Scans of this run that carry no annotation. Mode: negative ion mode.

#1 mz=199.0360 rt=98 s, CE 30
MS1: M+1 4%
mass/charge | Int.
:-: | :-:
78.9572 | 42
87.0069 | 2
96.9678 | 2
124.9990 | 100
126.0024 | 1
152.9939 | 11
161.8409 | 1
162.8373 | 49
163.8374 | 4
164.8344 | 44
171.0046 | 10
199.0360 | 72

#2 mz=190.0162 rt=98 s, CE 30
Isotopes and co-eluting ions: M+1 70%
mass/charge | Int.
:-: | :-:
57.0328 | 3
61.9866 | 6
68.0488 | 9
78.9572 | 6
85.0276 | 24
87.0069 | 37
90.9315 | 6
102.9468 | 4
111.0069 | 100
112.0385 | 47
113.0418 | 3
129.0173 | 8
133.0122 | 6
143.8633 | 15
145.9593 | 4
146.9579 | 6
161.8741 | 9
173.0062 | 2

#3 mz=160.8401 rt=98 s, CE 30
mass/charge | Int.
:-: | :-:
59.0121 | 4
69.8824 | 1
71.0119 | 2
73.0277 | 5
81.0325 | 1
83.0119 | 1
85.0277 | 6
87.0068 | 2
89.0225 | 1
103.9183 | 1
118.0279 | 1
120.0648 | 1
131.0330 | 4
143.8634 | 1
160.8403 | 100

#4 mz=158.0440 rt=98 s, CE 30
mass/charge | Int.
:-: | :-:
57.0329 | 39
59.0120 | 3
71.0119 | 2
86.0228 | 2
86.0592 | 2
89.0225 | 11
90.0258 | 21
91.0266 | 3
96.0434 | 2
97.0640 | 19
113.0952 | 2
114.0542 | 7
114.0904 | 6
115.0745 | 6
116.0696 | 3
122.8923 | 3
125.8713 | 11
158.0440 | 100

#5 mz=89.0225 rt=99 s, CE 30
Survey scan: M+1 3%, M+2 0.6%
mass/charge | Int.
:-: | :-:
68.3275 | 1
68.3315 | 2
71.0120 | 3
87.0068 | 1
89.0225 | 100

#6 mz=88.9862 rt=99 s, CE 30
mass/charge | Int.
:-: | :-:
60.9913 | 31
71.0120 | 100
87.0069 | 74

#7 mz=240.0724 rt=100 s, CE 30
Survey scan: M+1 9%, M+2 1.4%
mass/charge | Int.
:-: | :-:
65.0377 | 2
78.9571 | 39
89.0225 | 100
96.9676 | 8
103.9181 | 7
111.0181 | 3
122.8929 | 3
128.0333 | 12
133.0138 | 3
150.0403 | 53
172.0224 | 4
183.8857 | 14
195.9221 | 28
221.9259 | 2

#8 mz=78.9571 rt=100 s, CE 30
mass/charge | Int.
:-: | :-:
63.9606 | 1
78.9572 | 100

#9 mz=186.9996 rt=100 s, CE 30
mass/charge | Int.
:-: | :-:
58.0282 | 8
78.9571 | 15
87.9235 | 23
96.9677 | 28
103.9179 | 5
115.0189 | 100
123.9445 | 13
125.0702 | 22
125.0953 | 63
127.0495 | 21
128.0332 | 6
141.8662 | 20
145.0598 | 20
145.0964 | 26
150.0402 | 36
151.0452 | 7
159.8769 | 10
169.0605 | 7

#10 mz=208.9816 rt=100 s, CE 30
mass/charge | Int.
:-: | :-:
74.0228 | 3
78.9571 | 22
80.9632 | 2
88.9861 | 2
89.0225 | 66
96.9585 | 22
96.9677 | 100
127.8681 | 1
133.0135 | 4
150.0221 | 5
150.0401 | 33
151.0451 | 6
180.9578 | 3
190.9706 | 3
208.9827 | 6

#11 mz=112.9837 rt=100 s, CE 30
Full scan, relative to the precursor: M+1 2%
mass/charge | Int.
:-: | :-:
68.9939 | 100
69.9970 | 1
112.9836 | 6

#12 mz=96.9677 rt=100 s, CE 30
mass/charge | Int.
:-: | :-:
78.9571 | 100
96.9677 | 18

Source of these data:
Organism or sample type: Homo sapiens
Method: negative mode, HSS T3 reversed phase
Time: 72 h pyruvate deprivation
Material: colorectal cancer cells
Treatment: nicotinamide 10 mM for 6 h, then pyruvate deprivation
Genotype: wild type (negative control shRNA)
Strain: RKO
Dataset: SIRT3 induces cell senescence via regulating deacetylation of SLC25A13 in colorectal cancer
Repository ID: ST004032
